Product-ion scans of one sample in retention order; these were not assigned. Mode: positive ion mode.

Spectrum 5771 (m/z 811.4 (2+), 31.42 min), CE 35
666.1 : 28
667.0 : 5
680.1 : 74
681.0 : 12
722.6 : 19
728.1 : 6
736.6 : 100
737.5 : 20
788.1 : 17
788.9 : 6
793.1 : 7
994.3 : 5
1065.3 : 10
1066.4 : 7
1164.5 : 23
1165.4 : 16
1166.4 : 4
1221.5 : 11
1222.5 : 9

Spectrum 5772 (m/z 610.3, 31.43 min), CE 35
195.1 : 16
236.1 : 10
365.3 : 13
366.2 : 4
368.1 : 10
397.2 : 100
398.2 : 22
436.2 : 12
448.2 : 99
449.2 : 21
577.2 : 23
578.4 : 7

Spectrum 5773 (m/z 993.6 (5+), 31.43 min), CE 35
700.3 : 28
701.0 : 20
736.9 : 20
764.6 : 52
821.0 : 28
830.5 : 19
911.6 : 23
935.0 : 24
944.6 : 46
949.5 : 32
1048.2 : 70
1049.2 : 23
1065.2 : 30
1104.5 : 48
1105.2 : 100
1107.2 : 59
1144.9 : 26
1235.8 : 39
1236.7 : 21
1273.9 : 31
1274.8 : 30
1376.5 : 38

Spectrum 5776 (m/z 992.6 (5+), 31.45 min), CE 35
699.0 : 23
700.4 : 39
764.5 : 49
821.0 : 43
892.7 : 30
911.7 : 21
917.9 : 25
934.6 : 36
944.7 : 42
949.2 : 51
1048.2 : 82
1064.7 : 45
1104.7 : 100
1107.1 : 47
1114.0 : 16
1144.8 : 26
1188.6 : 19
1207.3 : 33
1235.7 : 31
1245.5 : 18
1273.8 : 50
1376.7 : 46

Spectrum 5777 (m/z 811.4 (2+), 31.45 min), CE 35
666.1 : 24
680.1 : 72
681.0 : 11
722.3 : 10
723.0 : 14
727.6 : 8
736.5 : 100
737.4 : 20
787.9 : 8
788.6 : 10
793.1 : 7
794.0 : 5
994.4 : 5
1065.4 : 10
1066.5 : 6
1164.4 : 22
1165.5 : 14
1221.5 : 11
1222.5 : 9

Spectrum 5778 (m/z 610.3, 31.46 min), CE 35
195.1 : 17
236.2 : 10
365.2 : 15
366.2 : 5
368.2 : 11
397.2 : 100
398.2 : 24
436.1 : 13
448.2 : 99
449.2 : 22
577.2 : 22
578.2 : 9

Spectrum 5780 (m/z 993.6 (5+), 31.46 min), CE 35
699.1 : 18
701.0 : 22
756.0 : 21
764.5 : 31
820.9 : 20
821.7 : 17
911.7 : 21
934.6 : 30
944.7 : 30
949.1 : 42
1048.2 : 60
1049.1 : 24
1064.7 : 26
1104.8 : 100
1105.7 : 33
1107.3 : 53
1144.8 : 22
1207.3 : 19
1236.3 : 32
1274.3 : 38
1376.4 : 23
1377.2 : 27

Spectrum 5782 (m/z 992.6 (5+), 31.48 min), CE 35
700.5 : 46
764.5 : 49
821.0 : 39
892.5 : 19
911.8 : 21
918.0 : 26
944.6 : 26
949.2 : 33
1047.9 : 46
1048.7 : 44
1064.5 : 25
1065.4 : 20
1104.8 : 100
1105.6 : 20
1107.3 : 56
1188.8 : 22
1207.2 : 20
1235.6 : 28
1236.5 : 21
1273.9 : 34
1376.5 : 43
1377.3 : 26

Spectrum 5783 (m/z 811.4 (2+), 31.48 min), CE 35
308.2 : 4
666.1 : 21
680.1 : 67
681.0 : 10
722.3 : 9
723.0 : 15
727.5 : 6
736.6 : 100
737.4 : 15
787.8 : 6
788.5 : 11
793.1 : 7
793.9 : 5
994.4 : 5
1065.3 : 7
1066.4 : 6
1164.5 : 22
1165.5 : 14
1166.5 : 5
1221.5 : 9
1222.4 : 10

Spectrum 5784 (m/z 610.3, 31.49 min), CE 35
195.2 : 18
236.1 : 9
365.2 : 14
366.3 : 4
368.2 : 11
397.2 : 96
398.2 : 21
436.2 : 11
448.2 : 100
449.2 : 22
577.2 : 23
578.3 : 7

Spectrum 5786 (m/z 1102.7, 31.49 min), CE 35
339.2 : 7
485.2 : 16
486.3 : 17
504.2 : 6
607.3 : 11
608.3 : 9
647.2 : 27
648.3 : 21
665.2 : 90
666.3 : 100
746.2 : 5
891.2 : 7
892.2 : 8
893.0 : 7
971.3 : 9
989.4 : 6
1044.3 : 22
1083.2 : 6
1084.4 : 36

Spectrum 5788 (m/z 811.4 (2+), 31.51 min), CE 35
665.7 : 10
666.5 : 24
680.1 : 86
681.0 : 14
722.3 : 8
723.0 : 16
727.6 : 6
736.6 : 100
737.4 : 28
787.7 : 8
788.5 : 17
793.1 : 9
794.0 : 5
995.4 : 4
1065.4 : 7
1066.4 : 8
1164.5 : 17
1165.5 : 18
1166.5 : 7
1221.5 : 10
1222.5 : 11

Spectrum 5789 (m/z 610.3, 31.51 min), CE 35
195.1 : 18
236.1 : 9
365.2 : 14
366.2 : 6
368.1 : 11
397.2 : 100
398.2 : 24
436.1 : 14
448.2 : 100
449.1 : 21
577.2 : 24
578.2 : 8

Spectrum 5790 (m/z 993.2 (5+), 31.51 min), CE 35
700.5 : 27
756.0 : 16
764.3 : 25
765.1 : 16
821.1 : 27
892.8 : 15
912.0 : 18
917.9 : 17
934.6 : 23
944.7 : 44
949.1 : 29
1048.2 : 59
1049.1 : 19
1064.7 : 26
1104.9 : 100
1107.1 : 43
1145.1 : 29
1207.2 : 18
1235.4 : 17
1236.2 : 20
1273.9 : 54
1376.5 : 39

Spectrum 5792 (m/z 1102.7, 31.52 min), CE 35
339.2 : 7
391.3 : 4
485.4 : 20
486.3 : 15
487.2 : 6
504.2 : 7
607.3 : 12
608.3 : 8
633.3 : 5
647.3 : 23
648.2 : 28
665.2 : 73
666.3 : 100
745.5 : 4
875.3 : 5
892.1 : 6
893.4 : 8
989.5 : 5
1043.2 : 4
1044.4 : 18
1083.5 : 6
1084.6 : 44

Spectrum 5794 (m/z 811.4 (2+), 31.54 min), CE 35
665.8 : 17
666.5 : 20
679.7 : 46
680.5 : 65
722.7 : 30
727.6 : 6
728.3 : 5
736.2 : 69
737.0 : 100
788.1 : 27
789.0 : 6
793.1 : 12
794.0 : 6
994.3 : 5
995.4 : 5
1065.4 : 12
1066.4 : 10
1164.4 : 25
1165.4 : 25
1166.5 : 7
1221.4 : 12
1222.5 : 12

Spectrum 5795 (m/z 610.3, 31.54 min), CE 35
195.1 : 17
236.1 : 11
365.2 : 15
366.2 : 5
368.2 : 10
397.2 : 95
398.3 : 24
436.1 : 13
448.2 : 100
449.3 : 22
577.2 : 21
578.3 : 10

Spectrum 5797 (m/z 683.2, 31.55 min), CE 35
298.1 : 5
315.0 : 7
316.1 : 5
331.1 : 100

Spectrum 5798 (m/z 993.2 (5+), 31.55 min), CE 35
700.2 : 24
736.8 : 17
764.7 : 65
821.0 : 29
911.7 : 15
918.0 : 16
934.6 : 18
944.5 : 32
949.1 : 31
1048.2 : 60
1064.7 : 27
1104.7 : 100
1105.7 : 25
1107.1 : 44
1107.8 : 14
1144.8 : 21
1207.2 : 21
1235.7 : 34
1273.9 : 35
1274.6 : 16
1376.2 : 20
1377.1 : 25

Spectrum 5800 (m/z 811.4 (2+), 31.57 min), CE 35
666.1 : 24
667.0 : 5
679.8 : 28
680.5 : 61
722.7 : 20
723.4 : 6
727.6 : 6
728.6 : 4
736.7 : 100
737.4 : 21
788.1 : 16
789.0 : 6
793.5 : 9
995.4 : 4
1065.4 : 8
1066.4 : 8
1164.5 : 15
1165.4 : 20
1166.5 : 8
1221.4 : 8
1222.5 : 13
1223.4 : 4

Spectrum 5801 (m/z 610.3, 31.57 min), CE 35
195.1 : 19
236.2 : 10
365.2 : 14
366.2 : 6
368.1 : 12
397.2 : 88
398.3 : 24
436.1 : 13
448.2 : 100
449.2 : 27
577.2 : 21
578.3 : 9

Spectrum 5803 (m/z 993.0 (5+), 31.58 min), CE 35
699.0 : 12
700.3 : 18
764.5 : 43
821.1 : 28
893.1 : 12
911.6 : 16
934.6 : 32
944.3 : 13
945.0 : 13
948.8 : 19
1048.2 : 56
1064.7 : 33
1104.7 : 100
1107.1 : 50
1144.8 : 11
1188.8 : 20
1207.3 : 16
1235.7 : 30
1245.6 : 10
1273.9 : 42
1376.1 : 30
1376.8 : 25

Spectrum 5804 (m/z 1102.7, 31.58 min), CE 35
339.1 : 8
391.3 : 5
485.2 : 16
486.3 : 23
487.2 : 8
504.1 : 8
505.3 : 6
536.4 : 5
607.3 : 6
608.3 : 14
633.1 : 5
647.3 : 21
648.3 : 29
665.2 : 78
666.3 : 100
893.3 : 10
971.6 : 5
989.4 : 7
1043.4 : 5
1044.3 : 34
1083.6 : 5
1084.5 : 43

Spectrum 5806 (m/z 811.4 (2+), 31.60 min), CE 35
308.2 : 5
666.1 : 30
667.0 : 6
680.1 : 95
680.8 : 20
722.7 : 25
728.0 : 9
736.3 : 61
737.1 : 100
788.1 : 22
788.9 : 8
793.0 : 10
793.8 : 5
994.3 : 6
995.4 : 5
1065.3 : 10
1066.3 : 7
1164.4 : 27
1165.4 : 22
1166.5 : 7
1221.4 : 14
1222.4 : 11

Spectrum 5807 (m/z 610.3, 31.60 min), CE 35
195.1 : 17
236.1 : 8
365.2 : 14
366.2 : 5
368.2 : 12
397.2 : 100
398.3 : 24
436.1 : 12
448.2 : 97
449.3 : 24
577.2 : 23
578.3 : 7

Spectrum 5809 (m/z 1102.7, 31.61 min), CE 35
339.3 : 10
485.3 : 19
486.3 : 23
487.4 : 5
504.3 : 4
505.4 : 6
515.3 : 5
607.2 : 12
608.2 : 12
620.4 : 4
647.3 : 23
648.3 : 26
665.2 : 91
666.2 : 100
834.9 : 4
892.3 : 7
893.2 : 9
971.5 : 5
1043.8 : 11
1044.5 : 29
1074.5 : 5
1084.5 : 40

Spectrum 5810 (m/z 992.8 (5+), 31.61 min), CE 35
700.5 : 38
764.5 : 39
820.9 : 32
821.6 : 24
911.8 : 22
918.1 : 19
934.6 : 28
944.7 : 27
949.2 : 45
1048.2 : 79
1064.7 : 28
1104.8 : 100
1105.7 : 28
1107.4 : 61
1144.7 : 23
1187.5 : 21
1207.2 : 25
1235.7 : 34
1273.5 : 26
1274.3 : 41
1376.4 : 41
1377.1 : 30

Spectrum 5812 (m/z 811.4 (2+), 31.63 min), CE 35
666.0 : 29
666.9 : 6
680.0 : 100
680.9 : 14
722.6 : 25
723.4 : 7
727.9 : 5
736.3 : 82
737.0 : 81
787.7 : 12
788.5 : 16
793.1 : 10
793.9 : 7
994.3 : 6
995.4 : 4
1065.4 : 16
1066.4 : 8
1164.4 : 27
1165.5 : 19
1166.5 : 5
1221.4 : 16
1222.4 : 12

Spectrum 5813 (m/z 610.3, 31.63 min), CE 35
195.1 : 20
236.1 : 10
365.2 : 15
366.2 : 4
368.2 : 13
397.2 : 92
398.2 : 24
436.1 : 12
448.1 : 100
449.2 : 25
577.2 : 23
578.3 : 9

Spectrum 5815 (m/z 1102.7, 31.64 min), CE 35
339.3 : 6
485.2 : 15
486.1 : 23
487.1 : 10
504.2 : 5
607.4 : 9
608.3 : 10
647.4 : 20
648.4 : 23
665.2 : 67
666.3 : 100
834.4 : 6
892.3 : 7
893.2 : 7
971.3 : 7
989.5 : 6
1044.3 : 31
1084.5 : 35

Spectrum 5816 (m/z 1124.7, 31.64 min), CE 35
994.5 : 6
995.5 : 10
1038.6 : 7
1065.6 : 57
1066.5 : 100
1067.6 : 6
1105.5 : 12
1106.5 : 29

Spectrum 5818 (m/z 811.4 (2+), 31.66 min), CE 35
665.8 : 12
666.5 : 14
680.0 : 72
680.9 : 12
722.3 : 11
723.0 : 13
727.6 : 7
728.5 : 4
736.5 : 100
737.4 : 21
787.8 : 7
788.4 : 12
793.1 : 6
994.3 : 6
1065.4 : 10
1066.4 : 6
1164.5 : 20
1165.4 : 13
1166.5 : 5
1221.5 : 9
1222.4 : 10

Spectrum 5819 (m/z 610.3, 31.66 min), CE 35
195.1 : 16
236.2 : 9
365.2 : 15
366.2 : 5
368.2 : 12
397.3 : 95
398.3 : 23
436.1 : 13
448.2 : 100
449.2 : 23
577.2 : 22
578.2 : 10

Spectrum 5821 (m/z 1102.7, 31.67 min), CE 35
339.2 : 8
391.2 : 5
485.3 : 24
486.2 : 26
487.3 : 12
504.2 : 7
599.2 : 5
607.3 : 10
608.2 : 11
647.2 : 26
648.3 : 26
665.2 : 94
666.3 : 100
746.4 : 6
892.4 : 12
893.4 : 9
971.5 : 5
989.4 : 5
1043.5 : 11
1044.4 : 22
1083.5 : 8
1084.5 : 38

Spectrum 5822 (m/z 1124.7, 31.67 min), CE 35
994.5 : 4
995.6 : 8
1038.5 : 6
1065.5 : 47
1066.5 : 100
1067.6 : 6
1105.5 : 10
1106.6 : 27

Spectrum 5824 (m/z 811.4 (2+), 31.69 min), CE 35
665.8 : 12
666.5 : 13
679.7 : 31
680.5 : 44
722.4 : 10
723.1 : 11
727.7 : 8
736.5 : 100
737.5 : 18
788.1 : 13
793.2 : 9
794.1 : 4
994.3 : 4
1065.4 : 10
1066.4 : 5
1164.4 : 19
1165.5 : 14
1166.5 : 4
1221.4 : 10
1222.5 : 10

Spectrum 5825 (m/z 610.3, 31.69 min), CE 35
195.1 : 19
236.1 : 10
365.2 : 12
366.3 : 5
368.2 : 10
397.2 : 98
398.2 : 25
436.1 : 12
448.2 : 100
449.2 : 25
577.3 : 25
578.3 : 7

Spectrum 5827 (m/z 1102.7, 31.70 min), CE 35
339.1 : 10
391.2 : 4
485.3 : 15
486.3 : 16
487.4 : 8
504.2 : 6
598.4 : 5
607.3 : 7
608.3 : 6
633.3 : 5
647.3 : 20
648.2 : 27
665.2 : 77
666.3 : 100
746.4 : 5
892.3 : 10
893.4 : 6
971.5 : 5
989.5 : 8
1044.3 : 29
1083.9 : 7
1084.6 : 37

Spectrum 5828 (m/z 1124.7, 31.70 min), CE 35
864.5 : 6
994.6 : 5
995.5 : 10
1038.6 : 8
1065.7 : 44
1066.6 : 100
1067.6 : 9
1096.6 : 4
1105.8 : 11
1106.6 : 27

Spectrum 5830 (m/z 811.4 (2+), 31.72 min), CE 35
308.2 : 4
666.1 : 27
666.9 : 4
680.0 : 76
681.0 : 11
722.7 : 25
727.7 : 4
736.5 : 100
737.4 : 17
788.0 : 20
788.8 : 4
793.1 : 10
793.9 : 6
994.4 : 6
1065.4 : 11
1066.4 : 7
1164.4 : 22
1165.5 : 15
1166.5 : 6
1221.5 : 15
1222.5 : 8

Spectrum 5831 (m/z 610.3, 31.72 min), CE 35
195.1 : 17
236.1 : 8
365.2 : 13
366.2 : 5
368.1 : 12
397.2 : 100
398.2 : 24
436.1 : 13
448.1 : 95
449.3 : 25
577.2 : 22
578.3 : 8

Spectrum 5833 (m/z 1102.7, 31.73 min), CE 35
339.5 : 6
391.1 : 7
485.2 : 14
486.2 : 20
487.2 : 6
536.2 : 6
607.3 : 9
608.3 : 7
647.2 : 17
648.2 : 19
665.2 : 58
666.2 : 100
892.4 : 7
893.4 : 5
971.2 : 6
1044.4 : 24
1084.0 : 8
1084.6 : 29

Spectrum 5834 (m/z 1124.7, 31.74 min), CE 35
995.6 : 8
1038.5 : 7
1065.7 : 30
1066.6 : 100
1067.5 : 8
1106.6 : 27

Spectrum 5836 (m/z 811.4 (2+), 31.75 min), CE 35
308.2 : 6
666.1 : 28
666.9 : 7
680.1 : 96
680.9 : 17
722.6 : 21
727.6 : 8
736.2 : 57
737.0 : 100
737.9 : 6
788.1 : 21
789.1 : 6
792.9 : 6
793.6 : 14
1065.4 : 10
1066.4 : 11
1164.4 : 22
1165.4 : 22
1166.5 : 6
1221.5 : 13
1222.4 : 10
1223.5 : 5

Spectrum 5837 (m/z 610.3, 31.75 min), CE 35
195.1 : 17
236.2 : 9
365.2 : 14
366.2 : 5
368.1 : 11
397.2 : 100
398.2 : 22
436.1 : 15
448.2 : 99
449.2 : 23
577.2 : 25
578.3 : 9

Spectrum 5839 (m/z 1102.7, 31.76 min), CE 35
339.0 : 9
340.1 : 6
391.3 : 6
485.2 : 18
486.2 : 21
487.2 : 6
504.2 : 6
607.2 : 11
608.2 : 8
647.2 : 29
648.2 : 25
665.2 : 83
666.2 : 100
746.2 : 7
892.5 : 10
893.4 : 9
971.2 : 5
1044.4 : 24
1074.4 : 4
1083.9 : 5
1084.6 : 36

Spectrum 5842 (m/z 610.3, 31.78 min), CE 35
195.0 : 17
236.2 : 9
365.2 : 13
366.2 : 5
368.1 : 13
397.2 : 100
398.2 : 25
436.1 : 13
448.2 : 98
449.2 : 24
577.2 : 24
578.3 : 10

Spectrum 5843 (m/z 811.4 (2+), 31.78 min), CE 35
665.8 : 14
666.4 : 23
679.7 : 46
680.4 : 67
681.4 : 6
722.6 : 28
723.4 : 6
728.1 : 11
736.2 : 57
736.9 : 100
787.9 : 13
788.6 : 16
793.2 : 5
793.8 : 9
995.4 : 6
1065.3 : 14
1066.4 : 8
1164.4 : 26
1165.5 : 25
1166.5 : 6
1221.4 : 12
1222.5 : 15

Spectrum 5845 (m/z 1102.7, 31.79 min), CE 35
339.2 : 10
391.3 : 6
485.3 : 23
486.2 : 19
487.2 : 5
504.1 : 5
505.2 : 5
607.2 : 13
608.3 : 14
647.3 : 27
648.4 : 30
665.2 : 91
666.2 : 100
745.9 : 7
835.4 : 4
892.5 : 12
893.4 : 4
971.4 : 6
1044.3 : 32
1083.4 : 12
1084.5 : 37

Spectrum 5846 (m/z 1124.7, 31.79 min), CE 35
994.5 : 6
995.5 : 9
1037.6 : 5
1038.6 : 6
1065.5 : 71
1066.6 : 100
1067.6 : 6
1105.6 : 17
1106.5 : 24

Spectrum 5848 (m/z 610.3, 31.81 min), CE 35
195.1 : 18
236.1 : 8
365.2 : 13
366.3 : 5
368.1 : 11
397.2 : 94
398.2 : 25
436.1 : 13
448.2 : 100
449.2 : 23
577.2 : 21
578.3 : 10

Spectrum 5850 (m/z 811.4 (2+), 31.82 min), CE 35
666.0 : 22
667.0 : 5
680.0 : 66
681.0 : 12
722.6 : 17
727.6 : 6
736.5 : 100
737.5 : 17
787.8 : 7
788.6 : 8
793.1 : 8
794.0 : 4
994.4 : 6
1065.4 : 9
1066.4 : 6
1164.5 : 21
1165.5 : 14
1221.4 : 10
1222.5 : 7

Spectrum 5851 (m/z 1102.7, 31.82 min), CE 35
339.2 : 8
372.2 : 6
391.2 : 5
485.3 : 18
486.2 : 16
487.2 : 7
504.2 : 4
514.3 : 7
599.3 : 5
607.3 : 7
608.3 : 13
632.3 : 4
647.2 : 18
648.3 : 31
665.2 : 73
666.2 : 100
892.3 : 9
893.3 : 6
1043.5 : 5
1044.4 : 27
1083.4 : 6
1084.5 : 41

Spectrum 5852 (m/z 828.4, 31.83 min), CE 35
325.1 : 57
469.0 : 27
486.6 : 16
642.6 : 15
648.7 : 22
666.1 : 43
682.2 : 16
684.9 : 23
699.2 : 55
700.4 : 100
701.3 : 15
707.1 : 17
714.9 : 47
736.0 : 25
739.8 : 16
745.2 : 25
753.0 : 33
765.0 : 21
793.1 : 38
796.8 : 14
806.1 : 29
809.5 : 47

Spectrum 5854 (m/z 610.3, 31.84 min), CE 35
195.1 : 19
224.2 : 4
236.1 : 9
365.2 : 12
366.2 : 5
368.1 : 12
397.2 : 97
398.2 : 27
436.2 : 12
448.2 : 100
449.1 : 24
577.2 : 22
578.2 : 10

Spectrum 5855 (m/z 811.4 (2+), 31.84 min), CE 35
666.1 : 37
667.0 : 6
679.7 : 47
680.4 : 65
681.5 : 5
722.6 : 31
727.6 : 13
736.2 : 75
737.0 : 100
787.7 : 9
788.4 : 17
792.8 : 7
793.6 : 11
994.3 : 6
995.4 : 5
1065.4 : 15
1066.5 : 11
1164.4 : 22
1165.4 : 23
1166.5 : 7
1221.4 : 16
1222.5 : 14

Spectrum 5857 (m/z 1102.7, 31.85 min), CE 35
339.2 : 5
485.3 : 12
486.2 : 21
487.2 : 6
514.3 : 5
607.2 : 8
608.3 : 6
647.3 : 17
648.3 : 28
665.3 : 70
666.2 : 100
835.1 : 5
892.3 : 4
893.2 : 9
971.5 : 5
989.0 : 4
1044.5 : 28
1084.0 : 13
1084.6 : 28

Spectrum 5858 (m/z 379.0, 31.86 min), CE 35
310.0 : 100
311.0 : 99

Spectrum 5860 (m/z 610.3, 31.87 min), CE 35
195.1 : 19
236.1 : 9
365.2 : 15
366.3 : 6
368.1 : 10
397.2 : 94
398.2 : 28
436.1 : 15
448.1 : 100
449.2 : 28
577.2 : 21
578.2 : 11

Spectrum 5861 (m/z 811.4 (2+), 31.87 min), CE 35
666.1 : 22
666.9 : 5
679.7 : 23
680.4 : 47
722.7 : 20
727.8 : 7
736.6 : 100
737.4 : 20
788.2 : 12
788.9 : 5
793.2 : 6
793.9 : 7
1065.3 : 9
1066.4 : 7
1164.4 : 17
1165.5 : 18
1166.5 : 6
1221.5 : 8
1222.5 : 9

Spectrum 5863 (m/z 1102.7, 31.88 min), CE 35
339.1 : 7
391.3 : 4
485.2 : 16
486.2 : 15
487.1 : 5
536.3 : 5
607.2 : 10
608.3 : 11
632.4 : 6
647.3 : 26
648.3 : 23
665.2 : 77
666.2 : 100
746.4 : 4
834.5 : 5
835.4 : 6
892.2 : 9
893.1 : 9
989.5 : 7
1043.5 : 4
1044.3 : 24
1084.6 : 37

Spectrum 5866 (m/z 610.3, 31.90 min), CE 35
195.2 : 19
236.2 : 9
365.2 : 12
366.2 : 5
368.1 : 12
397.2 : 96
398.3 : 27
436.1 : 13
448.1 : 100
449.2 : 24
577.2 : 24
578.2 : 10

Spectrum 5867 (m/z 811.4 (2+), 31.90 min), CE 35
666.0 : 23
666.9 : 4
680.1 : 72
680.9 : 11
722.3 : 9
723.0 : 12
727.7 : 7
736.5 : 100
737.3 : 17
788.1 : 17
793.1 : 9
794.0 : 4
994.4 : 5
1065.4 : 8
1066.4 : 6
1164.4 : 18
1165.5 : 16
1166.5 : 4
1221.4 : 9
1222.5 : 9

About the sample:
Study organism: Spinacia oleracea
Mass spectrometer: LTQ-FT (Thermo Fisher Scientific)
This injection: treatment: UV cut film; organism: Spinacia oleracea; cultivar: Nihon; tissue: leaf
Repository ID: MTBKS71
